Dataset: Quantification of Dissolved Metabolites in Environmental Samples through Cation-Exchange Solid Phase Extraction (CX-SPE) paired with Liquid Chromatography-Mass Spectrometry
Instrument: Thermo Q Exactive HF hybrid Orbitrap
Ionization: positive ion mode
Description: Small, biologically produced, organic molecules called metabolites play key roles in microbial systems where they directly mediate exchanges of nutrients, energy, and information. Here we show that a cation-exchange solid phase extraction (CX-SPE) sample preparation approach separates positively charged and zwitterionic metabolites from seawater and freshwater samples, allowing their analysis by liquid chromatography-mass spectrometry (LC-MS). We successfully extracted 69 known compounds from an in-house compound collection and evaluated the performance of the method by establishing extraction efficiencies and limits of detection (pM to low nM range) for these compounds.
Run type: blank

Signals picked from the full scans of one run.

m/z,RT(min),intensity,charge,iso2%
262.939,14.29,7.5e4,-,-
480.035,14.29,3.3e4,-,-
444.003,14.29,2.5e4,-,-
352.929,14.29,2.3e4,-,-
289.987,14.29,1.6e4,-,-
465.985,14.31,6.3e4,1,-
414.930,14.31,2.1e4,-,-
448.959,14.32,9.2e4,1,-
492.923,14.32,6.3e4,-,-
309.973,14.32,5.7e4,-,-
284.921,14.32,5.1e4,-,-
554.923,14.32,2.1e4,-,-
458.053,14.34,1.2e5,1,-
374.911,14.34,6.2e4,-,-
694.916,14.34,5.0e4,1,-
682.029,14.34,4.3e4,1,-
486.915,14.34,4.2e4,-,-
326.905,14.34,3.0e4,-,-
269.950,14.34,2.5e4,-,-
524.904,14.34,2.4e4,-,-
612.873,14.34,2.0e4,-,-
578.002,14.34,1.8e4,-,-
576.905,14.34,1.7e4,-,-
528.899,14.34,1.6e4,-,-
461.029,14.34,1.6e4,-,-
384.221,14.34,1.5e4,-,-
366.914,14.35,1.2e5,1,-
286.957,14.35,6.8e4,-,-
590.889,14.35,3.0e4,-,-
168.113,14.35,1.5e4,-,-
388.896,14.45,5.6e4,-,-
380.924,14.45,3.3e4,-,-
358.942,14.45,3.2e4,-,-
262.960,14.52,1.7e4,-,-
318.900,14.52,1.6e4,-,-
340.882,14.55,1.9e4,-,-
292.877,14.55,1.6e4,-,-
202.934,14.55,1.5e4,-,-
240.918,14.57,1.5e4,-,-
164.930,14.57,1.5e4,-,-
302.905,14.58,2.7e4,-,-
368.037,14.58,2.3e4,-,-
262.913,14.60,4.1e4,-,-
346.054,14.60,3.9e4,-,-
268.926,14.60,2.5e4,-,-
172.923,14.60,2.1e4,-,-
196.941,14.62,7.5e4,-,-
310.878,14.62,3.8e4,-,-
290.908,14.62,2.0e4,-,-
222.879,14.62,1.9e4,-,-
360.867,14.62,1.6e4,-,-
276.898,14.63,9.1e4,-,-
134.967,14.63,8.7e4,-,-
338.872,14.63,2.0e4,-,-
298.880,14.65,6.0e4,-,-
376.008,14.65,3.0e4,-,-
254.916,14.65,1.9e4,-,-
388.875,14.65,1.8e4,-,-
220.887,14.68,2.8e4,-,-
270.885,14.70,5.9e4,-,-
396.847,14.70,3.1e4,-,-
322.826,14.70,2.3e4,-,-
418.829,14.72,2.1e4,-,-
495.958,14.72,2.0e4,-,-
442.860,14.72,1.9e4,-,-
286.866,14.72,1.9e4,-,-
121.966,14.72,1.6e4,-,-
205.947,14.72,1.5e4,-,-
326.880,14.76,1.7e4,-,-
184.949,14.78,1.1e5,-,-
304.899,14.78,5.7e4,-,-
207.109,14.78,4.9e4,-,-
346.844,14.78,2.8e4,-,-
424.848,14.80,3.0e4,-,-
544.797,14.80,1.7e4,-,-
102.034,14.80,1.6e4,-,-
335.102,14.81,1.7e4,-,-
296.045,14.83,5.1e4,-,-
98.985,14.83,1.6e4,-,-
264.892,14.83,1.5e4,-,-
312.041,14.84,1.9e4,-,-
612.825,14.86,4.9e4,-,-
451.994,14.86,1.8e4,-,-
198.149,14.86,1.8e4,-,-
85.051,14.86,1.7e4,-,-
135.067,14.86,1.7e4,-,-
304.175,14.86,1.5e4,-,-
278.862,14.88,1.1e5,-,-
240.906,14.88,8.8e4,-,-
252.977,14.88,8.8e4,-,-
217.077,14.88,8.4e4,-,-
112.062,14.88,7.5e4,-,-
377.882,14.88,6.8e4,-,-
398.811,14.88,6.0e4,-,-
96.056,14.88,5.7e4,-,-
492.876,14.88,5.2e4,-,-
607.870,14.88,5.0e4,-,-
290.072,14.88,5.0e4,-,-
487.921,14.88,4.9e4,-,-
248.022,14.88,4.3e4,-,-
